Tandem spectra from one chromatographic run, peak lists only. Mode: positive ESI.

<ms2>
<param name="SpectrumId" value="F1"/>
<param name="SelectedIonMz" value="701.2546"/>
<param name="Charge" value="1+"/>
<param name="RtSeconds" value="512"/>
<mz>619.2512 559.2299 377.1719 105.0336 437.1926 459.2119 577.2377 267.1739 517.2196 455.2029 189.0877 519.2357 620.2541 499.2065 535.2300</mz>
<height>1000 326 235 70 50 40 36 28 26 24 22 22 21 21 21</height>
</ms2>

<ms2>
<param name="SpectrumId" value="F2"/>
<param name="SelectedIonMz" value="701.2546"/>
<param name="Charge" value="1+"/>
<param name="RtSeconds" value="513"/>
<mz>619.2502 559.2289 377.1714 105.0332 459.2121 104.9917 577.2397 437.1904 519.2305 620.2515 535.2308</mz>
<height>1000 337 204 104 66 36 28 28 27 26 22</height>
</ms2>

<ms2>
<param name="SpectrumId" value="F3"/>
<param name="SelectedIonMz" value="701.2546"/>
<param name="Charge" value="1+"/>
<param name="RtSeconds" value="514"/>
<mz>619.2508 559.2285 377.1717 577.2383 437.1924 105.0332 459.2126 620.2532 517.2177 499.2061 267.1740 104.9916 519.2319</mz>
<height>1000 279 162 51 44 40 38 36 33 28 26 24 24</height>
</ms2>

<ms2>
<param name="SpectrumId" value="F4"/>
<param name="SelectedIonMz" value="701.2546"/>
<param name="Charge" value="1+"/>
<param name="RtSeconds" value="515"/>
<mz>619.2510 559.2295 377.1709 459.2139 105.0334 577.2401 437.1922 104.9921 267.1739 499.2065 620.2509 535.2263 109.0637 295.1683</mz>
<height>1000 314 214 105 97 52 48 40 35 29 22 21 20 20</height>
</ms2>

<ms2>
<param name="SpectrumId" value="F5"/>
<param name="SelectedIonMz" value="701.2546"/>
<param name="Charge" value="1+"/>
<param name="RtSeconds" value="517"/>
<mz>619.2511 559.2286 377.1713 105.0343 577.2407 459.2131 517.2192 104.9919 267.1735 295.1646 620.2549 499.2094</mz>
<height>1000 364 211 77 58 45 38 30 26 24 23 22</height>
</ms2>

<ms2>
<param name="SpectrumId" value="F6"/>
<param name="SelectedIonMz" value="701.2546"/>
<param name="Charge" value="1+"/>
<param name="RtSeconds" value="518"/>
<mz>619.2486 559.2286 377.1705 105.0334 577.2380 459.2112 499.2037 437.1906 95.0848 171.0801 313.1786</mz>
<height>1000 274 179 69 65 33 31 30 25 24 21</height>
</ms2>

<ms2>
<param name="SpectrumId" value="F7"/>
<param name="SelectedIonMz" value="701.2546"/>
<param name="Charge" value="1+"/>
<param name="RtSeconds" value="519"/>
<mz>619.2502 559.2288 377.1710 459.2132 105.0336 437.0731 577.2410 519.2346 499.2065 104.9928 535.2313 620.2542 277.1567 213.1251 413.1900 267.1729 133.1033 123.0771 517.2194</mz>
<height>1000 370 241 56 52 45 44 40 37 35 30 26 25 24 23 21 21 21 21</height>
</ms2>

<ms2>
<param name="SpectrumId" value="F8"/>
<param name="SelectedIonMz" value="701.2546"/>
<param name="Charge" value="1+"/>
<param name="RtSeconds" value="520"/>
<mz>619.2507 559.2294 377.1724 104.9916 577.2362 519.2352 517.2188 197.1310 459.2108 105.0329 499.2021 51.0236 209.1067 560.2330 395.1806 437.0746 473.2155 161.0945 267.1722</mz>
<height>1000 393 189 73 64 39 38 34 34 30 26 23 22 22 22 21 21 21 20</height>
</ms2>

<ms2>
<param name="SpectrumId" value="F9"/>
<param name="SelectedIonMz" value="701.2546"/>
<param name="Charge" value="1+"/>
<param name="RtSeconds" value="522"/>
<mz>619.2501 559.2285 377.1716 620.2507 105.0329 577.2409 437.0750 91.0132 413.1908 459.2072 183.1171 419.1801 301.0237 267.1722 199.0735 437.1925 95.0475 171.0792 149.0948 619.4590 315.0365 95.0847</mz>
<height>1000 275 225 76 70 66 50 46 43 43 36 35 32 32 30 27 26 22 22 21 21 20</height>
</ms2>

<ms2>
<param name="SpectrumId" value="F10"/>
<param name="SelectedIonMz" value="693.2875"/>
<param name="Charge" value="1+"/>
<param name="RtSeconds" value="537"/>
<mz>693.2843 619.2428 633.2632 105.0326 171.0802 511.2296 115.1076 267.1725 377.1724 391.2056 239.1760 343.1277 515.2175 637.2588 135.0802 77.0374 195.1151 317.1462 472.9948 561.2136 497.2053 199.1461</mz>
<height>1000 117 110 96 55 49 46 38 38 37 36 36 35 34 33 31 31 29 27 26 26 26</height>
</ms2>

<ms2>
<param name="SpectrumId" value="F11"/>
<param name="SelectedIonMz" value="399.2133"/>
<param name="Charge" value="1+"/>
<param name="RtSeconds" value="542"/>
<mz>76.9978 62.9821 91.0133 339.1909 199.0287 213.0423 131.0045 128.9529 298.8612 145.0189 218.8840 255.1556 210.9593 231.0976 266.9827 74.0935 197.1171 296.2905 324.0661 340.0197 122.0546 172.0268</mz>
<height>1000 981 840 538 381 185 166 161 110 73 68 62 60 60 58 57 53 40 36 34 30 26</height>
</ms2>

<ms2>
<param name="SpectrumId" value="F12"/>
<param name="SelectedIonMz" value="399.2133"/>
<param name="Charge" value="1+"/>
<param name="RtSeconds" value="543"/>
<mz>91.0136 76.9976 339.1905 62.9814 46.9866 199.0296 83.0105 399.2118 121.0492 58.0657 228.1351 185.0125 93.0692 188.9925 335.0498 128.9514 131.0029 164.9187 208.9782 213.0407 263.0300 145.0179</mz>
<height>1000 979 492 221 210 165 153 138 111 109 106 101 94 68 66 59 58 49 46 44 37 36</height>
</ms2>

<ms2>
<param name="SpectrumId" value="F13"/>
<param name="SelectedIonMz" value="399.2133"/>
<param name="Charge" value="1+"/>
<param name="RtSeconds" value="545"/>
<mz>62.9817 76.9980 91.0134 339.1893 199.0265 212.1450 46.9871 399.2114 181.0971 128.9525 276.8947 131.0050 262.8950 176.8720 231.2541 148.1273 301.0131 63.0167 213.0476</mz>
<height>1000 649 527 289 131 80 80 74 72 63 57 55 46 31 29 25 23 22 21</height>
</ms2>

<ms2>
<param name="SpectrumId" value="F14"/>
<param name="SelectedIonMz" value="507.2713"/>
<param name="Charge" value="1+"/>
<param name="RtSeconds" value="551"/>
<mz>407.2182 297.1855 237.1263 354.8043 223.1059 319.1642 227.1772 147.0798 269.1866 173.0935 145.0986 155.0660 123.0810 240.1447 251.1781 177.0591 130.9570 335.1355 95.0837 161.0928 279.1735 227.1400</mz>
<height>1000 616 533 461 426 373 347 344 341 267 259 239 227 220 195 193 190 184 183 175 168 158</height>
</ms2>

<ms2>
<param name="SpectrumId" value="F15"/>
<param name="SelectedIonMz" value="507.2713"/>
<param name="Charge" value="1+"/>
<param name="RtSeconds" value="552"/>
<mz>407.2167 173.0954 91.0143 107.0866 237.1242 297.1875 209.0962 128.9526 151.1105 193.0836 71.0485 69.0332 319.1637 264.1455 125.0942 332.1900 143.0839 175.0737 123.0392 212.1195 155.0825 61.0777</mz>
<height>1000 722 526 404 368 335 295 280 261 230 200 197 191 177 175 175 169 167 162 157 146 146</height>
</ms2>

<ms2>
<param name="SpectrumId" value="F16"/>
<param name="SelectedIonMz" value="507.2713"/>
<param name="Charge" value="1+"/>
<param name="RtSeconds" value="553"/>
<mz>407.2175 297.1874 91.0129 319.1652 137.0937 60.0804 209.0910 157.0985 195.1132 175.1428 269.1503 247.1701 395.9572 85.1020 257.1455 135.0799 223.1147 279.1746 249.1260 46.9870 231.1169 355.1439</mz>
<height>1000 332 303 220 219 201 198 185 179 172 170 157 122 122 121 119 119 116 116 112 110 110</height>
</ms2>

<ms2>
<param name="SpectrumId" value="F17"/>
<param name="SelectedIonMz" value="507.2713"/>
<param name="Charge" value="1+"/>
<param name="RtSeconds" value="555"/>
<mz>136.9543 407.2169 190.1263 157.0994 224.1468 159.0802 297.1848 319.1696 213.1256 213.0862 229.1538 121.0989 137.0943 111.0398 279.1711 223.1081 295.9511 494.8208 143.0301 173.0928 251.1802 331.0562</mz>
<height>1000 971 838 709 678 649 623 595 530 449 427 376 374 350 346 338 317 315 315 285 266 265</height>
</ms2>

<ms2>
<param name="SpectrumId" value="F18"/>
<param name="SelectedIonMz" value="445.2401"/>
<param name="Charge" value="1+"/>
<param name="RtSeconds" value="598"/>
<mz>445.2399 271.1151 329.1546 197.1151 59.0494 76.9983 91.0128 189.0429 148.0340 223.1364 371.1607 289.1311 329.1120 299.1757 167.1396 264.9070 343.1644 387.2587 145.0177 179.2075 323.2575 273.0710</mz>
<height>1000 407 395 240 175 145 131 107 93 77 77 73 65 62 48 45 45 38 34 29 29 26</height>
</ms2>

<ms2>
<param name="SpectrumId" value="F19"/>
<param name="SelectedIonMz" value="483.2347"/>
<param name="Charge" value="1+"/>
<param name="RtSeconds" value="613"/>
<mz>423.2134 335.1612 199.1093 161.0955 107.0832 62.9813 91.0140 201.1211 307.2693 295.1675 277.1556 194.1056 69.0341 183.1148 135.0016 149.0949 313.1735 371.1604 128.9512 172.0865 234.1335 116.9898</mz>
<height>1000 684 602 555 406 356 224 220 218 215 209 205 202 200 181 179 177 171 164 161 157 140</height>
</ms2>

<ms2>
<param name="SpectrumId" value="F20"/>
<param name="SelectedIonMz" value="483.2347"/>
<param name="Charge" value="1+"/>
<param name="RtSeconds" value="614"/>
<mz>335.1610 185.0143 423.2136 128.9525 295.1663 91.0134 253.1236 251.1356 197.0942 173.1315 201.1303 405.2006 135.0438 159.0823 133.1010 143.0849 189.0868 365.2725 126.0506 69.0323 155.0837 57.0704</mz>
<height>1000 923 840 486 399 389 361 340 333 319 309 309 302 283 268 259 256 244 230 215 193 189</height>
</ms2>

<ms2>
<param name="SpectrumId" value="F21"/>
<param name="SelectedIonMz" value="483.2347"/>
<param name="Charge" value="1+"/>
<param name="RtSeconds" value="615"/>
<mz>423.2144 62.9819 187.1117 111.0384 313.1789 335.1595 91.0103 205.0844 137.0933 295.1677 209.1307 193.0974 221.0966 469.0407 161.0970 160.1254 211.1112 228.9968 170.1074 93.0688 128.9527 121.0982</mz>
<height>1000 313 253 213 204 201 166 163 159 153 152 144 142 136 134 121 108 104 96 90 89 81</height>
</ms2>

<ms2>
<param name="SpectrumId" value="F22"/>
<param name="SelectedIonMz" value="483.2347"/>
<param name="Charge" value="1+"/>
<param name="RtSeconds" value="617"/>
<mz>335.1602 423.2125 267.1729 119.0847 69.0341 199.0296 295.1688 213.0415 277.1565 225.1272 155.0856 173.1316 211.1118 80.9470 71.0469 159.1140 135.0788 67.0558 91.0132 347.1960 187.1113 452.9302</mz>
<height>1000 968 845 766 729 634 418 417 394 370 370 361 335 330 318 310 302 272 268 262 244 240</height>
</ms2>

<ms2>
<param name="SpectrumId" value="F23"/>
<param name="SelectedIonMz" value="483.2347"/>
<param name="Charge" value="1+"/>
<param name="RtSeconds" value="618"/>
<mz>371.1577 295.1673 335.1584 69.0328 423.2122 190.9903 173.0952 267.1699 91.0110 183.0780 62.9817 147.1155 185.0077 45.0329 483.2334 95.0855 76.9967 272.8176 306.9157 199.0299 235.1444 277.1580</mz>
<height>1000 745 686 621 565 377 295 293 289 272 258 252 250 249 223 198 195 182 168 164 152 151</height>
</ms2>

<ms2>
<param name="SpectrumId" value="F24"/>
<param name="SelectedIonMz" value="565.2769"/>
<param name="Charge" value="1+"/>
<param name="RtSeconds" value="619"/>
<mz>465.2232 377.1742 277.1578 317.1515 405.2050 565.2731 295.1685 267.1744 185.0964 225.1272 299.1391 131.0845 71.0484 466.2336 167.0847 175.1087 221.1302 119.0853 249.1257 417.1990 129.0682 237.1295</mz>
<height>1000 977 564 506 502 471 454 275 248 247 247 236 221 166 150 149 149 147 146 146 145 143</height>
</ms2>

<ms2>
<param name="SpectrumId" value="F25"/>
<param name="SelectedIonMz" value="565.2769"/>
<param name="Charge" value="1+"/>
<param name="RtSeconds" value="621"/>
<mz>405.2018 277.1578 295.1698 465.2224 565.2759 317.1506 71.0496 377.1701 253.1195 173.1322 267.1725 185.0956 171.0786 159.0784 193.0960 55.0164 121.0990 199.1101 249.1628 225.1260 365.2055 168.9841</mz>
<height>1000 956 842 839 784 515 434 398 263 255 228 203 197 185 183 151 147 130 117 114 110 109</height>
</ms2>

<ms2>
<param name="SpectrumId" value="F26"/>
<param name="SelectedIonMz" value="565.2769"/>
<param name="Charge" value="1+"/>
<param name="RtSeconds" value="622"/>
<mz>405.2029 465.2242 295.1683 565.2748 317.1513 377.1698 277.1573 91.0129 81.0702 171.1155 71.0490 249.1601 123.0391 145.0999 107.0832 177.0878 133.1008 171.0815 163.0751 267.1723 417.2002 159.0797</mz>
<height>1000 774 663 585 579 499 336 293 222 222 215 207 180 166 154 146 140 123 120 116 111 108</height>
</ms2>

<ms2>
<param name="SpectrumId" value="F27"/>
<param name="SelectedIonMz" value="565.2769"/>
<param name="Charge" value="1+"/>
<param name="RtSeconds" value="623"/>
<mz>565.2765 295.1672 465.2224 405.2032 277.1582 317.1499 377.1726 121.1006 71.0492 267.1763 417.2006 210.0997 177.0898 253.1565 237.1311 271.1341 79.0536 227.1043 197.0977 505.2493 172.0874 253.1210</mz>
<height>1000 873 829 713 700 530 503 378 348 288 193 184 163 143 140 137 137 130 130 126 125 122</height>
</ms2>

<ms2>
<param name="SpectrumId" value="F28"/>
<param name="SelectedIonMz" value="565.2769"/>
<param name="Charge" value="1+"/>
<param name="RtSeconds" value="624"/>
<mz>465.2229 405.2058 277.1575 565.2780 377.1745 121.1016 317.1497 295.1688 71.0492 171.1155 134.0170 213.0439 189.0078 215.1046 169.1005 267.1723 253.1219 347.1955 329.0548 105.0688 417.2016 189.0903</mz>
<height>1000 857 625 545 368 275 273 254 182 153 150 146 145 145 136 119 119 114 114 107 107 106</height>
</ms2>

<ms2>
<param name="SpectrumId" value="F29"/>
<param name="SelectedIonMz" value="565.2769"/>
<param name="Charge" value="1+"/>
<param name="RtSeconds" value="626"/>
<mz>465.2238 71.0497 565.2756 405.2010 317.1464 295.1702 377.1714 277.1588 69.0335 62.9813 121.0992 213.0898 163.0740 211.1131 205.0830 177.0902 225.1265 157.0998 145.0996 193.0795 207.1142 171.1193</mz>
<height>1000 672 645 584 508 499 439 406 374 326 270 260 257 253 245 245 224 209 202 201 188 184</height>
</ms2>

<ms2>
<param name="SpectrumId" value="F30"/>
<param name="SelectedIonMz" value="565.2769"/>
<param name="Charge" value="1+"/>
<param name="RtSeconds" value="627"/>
<mz>295.1695 405.2042 565.2786 465.2239 377.1705 317.1502 313.1817 57.0324 365.2792 277.1570 226.0973 267.1789 62.9808 95.0843 243.1023 281.0666 171.1170 221.1340 418.9544 128.9528 199.0287 235.1085</mz>
<height>1000 938 752 628 401 395 310 277 275 273 219 214 201 198 198 198 189 188 166 161 150 147</height>
</ms2>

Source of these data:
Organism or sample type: Euphorbia amygdaloides ssp semiperfoliata
Preparation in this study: Plant extract and fractions analysed by supercritical fluid chromatography (CO2 with ethanol) on an Agilent 6540 QTOF.
Study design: Supercritical fluid chromatography MS/MS of an extract and fractions from the plant Euphorbia amygdaloides ssp semiperfoliata collected in Corsica. The data characterise diterpene content of the extract and its fractions.
Method: SFC-QTOF MS/MS, Agilent 6540, CO2 with ethanol
Title: SFC-MS/MS of extract and fractions from Euphorbia amygdaloides ssp semiperfoliata (Euphorbiaceae, plant)
